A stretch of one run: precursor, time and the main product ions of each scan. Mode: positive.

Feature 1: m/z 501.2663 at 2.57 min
m/e: 86.0971, 129.1047, 136.0772, 153.0667, 157.1333, 185.1306, 198.0848, 203.1006, 213.0873, 227.1020, 240.1356, 241.0817, 258.1070, 282.1065, 283.0919, 299.1712, 300.1194, 317.1483
Relative intensity: 1700, 1177, 1624, 1130, 4778, 2051, 1520, 10000, 1254, 1054, 1158, 2954, 1006, 1168, 1530, 2128, 1405, 1177

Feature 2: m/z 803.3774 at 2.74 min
m/e: 115.0840, 130.0469, 244.1270, 245.0777, 277.1035, 302.0977, 332.1459, 333.1448, 444.2472, 455.2331, 457.1438, 472.2376, 473.2454, 474.2512, 530.1194, 708.1611, 800.3848, 803.3795
Relative intensity: 1490, 1514, 3325, 2271, 1652, 1537, 3257, 2683, 2156, 1445, 1560, 3372, 4724, 1675, 1467, 1490, 1812, 10000

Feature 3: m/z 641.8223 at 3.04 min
m/e: 133.0633, 215.1386, 217.1198, 219.0901, 241.1134, 244.1303, 269.1035, 314.1721, 315.1706, 358.1814, 380.1679, 397.1671, 456.2441, 524.3137, 545.7581, 573.3035, 576.2972, 641.8273
Relative intensity: 777, 1365, 2289, 722, 704, 887, 918, 10000, 1940, 783, 771, 1083, 1077, 948, 716, 979, 826, 1683

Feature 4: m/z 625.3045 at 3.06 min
m/e: 148.0571, 209.0947, 217.1255, 244.1288, 247.1115, 248.1201, 343.1984, 391.2065, 419.2079, 420.2078, 441.1481, 490.2340, 550.7890, 585.2943, 616.2897, 618.2889, 622.0250, 625.3038
Relative intensity: 1299, 2216, 1081, 1070, 10000, 1015, 1070, 1332, 1802, 1813, 1223, 1833, 1354, 1627, 1037, 1223, 1070, 8765

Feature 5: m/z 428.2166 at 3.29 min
m/e: 84.0432, 110.0715, 139.1221, 167.1171, 171.1118, 183.1488, 195.1121, 201.1241, 213.1258, 217.1229, 229.1554, 245.0727, 269.1044, 304.1483, 324.6577, 366.1676, 380.1696, 397.1673
Relative intensity: 5459, 2832, 6763, 4741, 3662, 5483, 10000, 5146, 4045, 4675, 5010, 3955, 5684, 3010, 4563, 2988, 5684, 3999

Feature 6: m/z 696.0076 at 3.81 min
m/e: 120.0790, 212.1352, 216.0988, 230.1146, 244.1305, 323.1711, 324.1695, 331.1611, 341.1868, 397.1668, 410.1975, 428.2140, 429.2155, 430.2123, 471.2368, 485.2380, 493.2594, 575.2820
Relative intensity: 1436, 1251, 1049, 1444, 1675, 1757, 1279, 2401, 1895, 1306, 1003, 10000, 2798, 1462, 1049, 1702, 1113, 2539

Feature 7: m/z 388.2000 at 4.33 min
m/e: 171.1490, 172.1528, 294.1831, 297.1397, 311.1374, 314.1255, 320.1479, 334.1429, 346.6724, 347.1773, 360.1650, 361.1758, 361.6670, 362.6571, 368.6702, 369.1760, 369.6797, 386.1785
Relative intensity: 10000, 2087, 1582, 3198, 1802, 1582, 2744, 1886, 2390, 2137, 1633, 1750, 1666, 2003, 4495, 1869, 1700, 1700

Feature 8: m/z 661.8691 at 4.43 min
m/e: 136.0727, 201.1270, 229.1565, 230.1125, 244.1200, 245.1138, 246.1125, 298.1782, 344.1757, 396.1931, 443.2880, 456.2806, 475.7955, 496.3118, 497.3251, 583.3235, 584.3242, 607.7366
Relative intensity: 1099, 1078, 1243, 1026, 891, 10000, 1274, 1202, 1016, 767, 777, 933, 1824, 1752, 1637, 1699, 1088, 818

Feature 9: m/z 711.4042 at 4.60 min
m/e: 199.1127, 215.1427, 227.1015, 245.1147, 293.0860, 316.1899, 344.1815, 345.1852, 397.2389, 454.2331, 455.2580, 468.3242, 496.3170, 497.3131, 583.3271, 584.3452, 585.3209, 686.2793
Relative intensity: 1804, 2339, 1583, 2063, 1326, 1510, 10000, 4199, 3481, 1381, 1547, 1437, 2634, 2100, 2837, 2874, 1271, 1381

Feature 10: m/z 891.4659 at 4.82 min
m/e: 101.0751, 186.1418, 199.1045, 226.8564, 227.1041, 244.1268, 245.1127, 344.1765, 345.1866, 375.2292, 540.2784, 545.7903, 545.8410, 563.7881, 583.3265, 653.3624, 746.9019, 774.7225
Relative intensity: 1519, 1976, 3157, 1422, 1398, 1422, 2434, 10000, 1566, 1542, 1831, 1445, 1591, 1615, 3350, 1807, 1445, 1663

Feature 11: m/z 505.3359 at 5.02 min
m/e: 116.0714, 130.9985, 154.0844, 175.0910, 196.0842, 197.1266, 209.0963, 216.0510, 229.1712, 270.1423, 320.0152, 323.9389, 325.9277, 333.1848, 349.0262, 372.9614, 433.8837, 505.3329
Relative intensity: 1210, 1165, 1576, 2032, 1278, 1233, 1735, 1324, 1141, 1576, 1324, 1187, 1758, 1141, 1461, 1370, 1438, 10000

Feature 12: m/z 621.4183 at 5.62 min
m/e: 103.0592, 149.0209, 199.0315, 226.9701, 229.1496, 233.1754, 267.1377, 271.8729, 307.0860, 357.8150, 374.9904, 391.0574, 418.2783, 432.0256, 432.1661, 453.0082, 456.9517, 621.4170
Relative intensity: 1549, 1157, 1013, 1322, 1322, 1053, 1198, 1260, 1157, 1116, 1053, 1260, 1219, 1053, 1240, 1074, 1301, 10000

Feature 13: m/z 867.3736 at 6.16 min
m/e: 381.0169, 437.1953, 453.1684, 454.1738, 455.1660
Relative intensity: 406, 401, 10000, 3379, 1045

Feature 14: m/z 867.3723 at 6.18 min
m/e: 131.0034, 159.0493, 186.0745, 327.2823, 383.3370, 398.2023, 430.4870, 437.1932, 451.3356, 453.0984, 453.1664, 454.1728, 455.1701, 455.2305, 477.2174, 652.7704, 736.7034, 797.2171
Relative intensity: 488, 505, 539, 479, 573, 496, 616, 556, 847, 744, 10000, 4927, 1720, 496, 496, 565, 513, 488

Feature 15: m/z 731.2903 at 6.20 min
m/e: 151.0057, 195.0089, 214.1154, 231.1558, 240.7867, 344.1709, 388.6721, 437.1949, 438.1971, 527.2860, 543.9909, 544.9836, 547.0089, 576.3387, 577.9529, 584.7735, 591.5519, 655.8366
Relative intensity: 742, 642, 698, 653, 676, 831, 631, 10000, 2681, 609, 609, 842, 609, 676, 609, 676, 842, 598

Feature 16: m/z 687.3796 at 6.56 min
m/e: 151.0107, 317.1418, 323.1705, 329.1655, 335.1557, 335.2139, 353.1609, 377.7221, 409.1892, 409.2585, 410.1994, 473.0449, 550.4863, 595.3312, 597.3683, 605.3680, 619.0169, 625.0855
Relative intensity: 1293, 1823, 1313, 1017, 1843, 1123, 1886, 1293, 10000, 1080, 2288, 1123, 1165, 1187, 1038, 1377, 1123, 1165

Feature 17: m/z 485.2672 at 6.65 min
m/e: 120.9661, 175.0992, 210.9654, 226.8692, 309.1635, 325.2686, 327.2119, 372.0835, 389.1704, 393.9892, 395.8539, 427.2179, 432.7838, 445.2332, 445.3098, 446.2384, 461.1929, 461.9517
Relative intensity: 492, 668, 594, 529, 492, 1531, 510, 538, 705, 529, 659, 2170, 547, 10000, 705, 1531, 1382, 464

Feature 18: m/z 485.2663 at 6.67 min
m/e: 89.0620, 132.0748, 135.1169, 140.0648, 195.0073, 213.0608, 305.0733, 307.1985, 325.2740, 326.2759, 339.0272, 411.1064, 427.2237, 441.0523, 445.2340, 461.2102, 469.0151, 480.2013
Relative intensity: 1166, 1241, 1000, 2037, 1204, 1093, 944, 1185, 2612, 1148, 1000, 1222, 3296, 1371, 10000, 963, 1000, 1093

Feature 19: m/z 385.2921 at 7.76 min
m/e: 98.0580, 116.9616, 130.0874, 135.0032, 175.0353, 177.0927, 202.0323, 220.0132, 255.2321, 276.9407, 286.9912, 321.2175, 324.3250, 328.1846, 330.8007, 349.2222, 368.9022, 385.2915
Relative intensity: 1247, 743, 1175, 1534, 1103, 1247, 887, 1295, 648, 1750, 1343, 1127, 4102, 887, 648, 1079, 1823, 10000

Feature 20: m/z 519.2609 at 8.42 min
m/e: 57.0599, 134.0191, 184.8967, 186.0880, 187.0356, 247.9022, 284.1835, 299.2024, 308.1187, 336.1852, 360.7322, 381.7581, 420.2452, 422.3997, 501.2802, 515.8270, 516.3556, 519.2619
Relative intensity: 1398, 1208, 1886, 1483, 1017, 1123, 847, 847, 932, 1208, 1313, 1229, 890, 911, 847, 1526, 995, 10000

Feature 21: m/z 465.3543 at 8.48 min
m/e: 86.0947, 175.9548, 181.0755, 184.8966, 185.0535, 249.1306, 283.0452, 311.2964, 312.2640, 312.2991, 353.2317, 363.9713, 366.7756, 368.3496, 368.4030, 412.3828, 450.4192, 465.3581
Relative intensity: 983, 809, 1272, 1021, 1406, 1214, 1233, 3970, 809, 1060, 2332, 1137, 886, 6606, 867, 1002, 906, 10000

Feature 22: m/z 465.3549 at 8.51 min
m/e: 83.0926, 96.0762, 183.2110, 184.9495, 194.9111, 226.8776, 246.0900, 257.1959, 293.0549, 311.2948, 312.3130, 330.8302, 353.2274, 354.2322, 368.3510, 392.8526, 409.2134, 465.3540
Relative intensity: 755, 621, 583, 832, 545, 564, 583, 516, 564, 1510, 574, 507, 1425, 726, 1472, 516, 545, 10000

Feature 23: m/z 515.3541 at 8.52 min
m/e: 83.9556, 95.0869, 164.0746, 175.1145, 177.0917, 182.0906, 184.8884, 193.1113, 213.0779, 213.1649, 256.2626, 299.2159, 301.1343, 337.1041, 363.1717, 425.2109, 435.2344, 515.3542
Relative intensity: 1666, 1548, 1190, 1357, 1214, 1571, 1357, 1143, 1476, 1166, 1143, 1262, 1405, 1453, 1071, 1285, 1310, 10000

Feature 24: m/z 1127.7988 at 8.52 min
m/e: 280.2693, 333.0105, 341.2080, 392.9945, 465.2892, 465.3542, 465.4151, 466.3568, 467.3626, 468.4505, 514.3153, 519.3679, 529.2087, 577.8899, 664.5135, 729.0497, 871.4359, 1094.6042
Relative intensity: 580, 889, 815, 704, 741, 10000, 1506, 3606, 654, 679, 790, 839, 543, 642, 630, 543, 555, 667

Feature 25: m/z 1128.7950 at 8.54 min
m/e: 162.0515, 181.1182, 299.2159, 323.1949, 389.8521, 430.7752, 465.1906, 465.3563, 466.3619, 467.3532, 468.3516, 556.7824, 602.3724, 643.4425, 663.4532, 679.4052, 685.4089, 884.5063
Relative intensity: 1057, 1344, 1190, 1123, 1322, 1212, 1101, 10000, 3899, 2224, 1410, 1123, 1079, 1057, 1123, 1212, 1190, 1101

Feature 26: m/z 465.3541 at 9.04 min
m/e: 149.0961, 163.1092, 171.0787, 177.1563, 184.8854, 205.0926, 217.0920, 247.1698, 250.1549, 279.9561, 296.9057, 306.2005, 313.0612, 341.3176, 353.2266, 361.0977, 447.2260, 465.3557
Relative intensity: 601, 634, 834, 645, 567, 590, 756, 623, 745, 879, 645, 590, 612, 834, 1212, 679, 745, 10000

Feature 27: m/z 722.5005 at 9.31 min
m/e: 162.9053, 240.9866, 242.8480, 371.1893, 397.1112, 495.2715, 520.2694, 551.3259, 556.7350, 578.5175, 603.3920, 607.3931, 608.3928, 663.4320, 685.4332, 685.5271, 686.4353, 719.5352
Relative intensity: 923, 784, 923, 746, 771, 1681, 733, 809, 809, 759, 721, 910, 961, 759, 10000, 859, 2124, 1100

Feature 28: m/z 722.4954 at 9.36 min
m/e: 118.0952, 146.0892, 176.0757, 184.8908, 233.1815, 241.0636, 260.0567, 311.8455, 401.2654, 447.2849, 476.9468, 589.0724, 607.3845, 663.4480, 685.4300, 685.5461, 686.4349, 686.4907
Relative intensity: 875, 824, 735, 824, 735, 748, 760, 786, 811, 786, 735, 773, 1978, 925, 10000, 1001, 2522, 837

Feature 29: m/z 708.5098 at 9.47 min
m/e: 86.1206, 201.1551, 284.8174, 347.7945, 369.7897, 452.9841, 495.2611, 496.2703, 537.8648, 551.3293, 552.3361, 584.3168, 607.3110, 607.3920, 608.3858, 663.4561, 664.4560, 708.5081
Relative intensity: 1182, 1134, 942, 1071, 1118, 1102, 3130, 2236, 1071, 10000, 1853, 1182, 1006, 6567, 2189, 4041, 1932, 1709

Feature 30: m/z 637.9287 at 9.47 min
m/e: 87.0428, 200.1243, 201.1298, 226.9528, 229.1051, 229.1472, 251.0863, 261.1724, 288.1619, 316.1933, 317.2936, 359.2012, 389.2484, 441.2943, 602.0170, 635.3828, 635.5057, 636.3987
Relative intensity: 5918, 4080, 4312, 3850, 3735, 3965, 4941, 10000, 3735, 3965, 3735, 3679, 3562, 3735, 3850, 5918, 3735, 5630

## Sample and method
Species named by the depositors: Homo sapiens
MS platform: maXis
Preparation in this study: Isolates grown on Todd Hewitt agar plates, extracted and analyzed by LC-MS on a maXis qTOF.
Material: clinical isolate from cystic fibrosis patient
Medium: Todd Hewitt agar
Data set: CF Strains Todd Hewitt Agar
Tags: Cystic fibrosis, bacterial isolates
Accession: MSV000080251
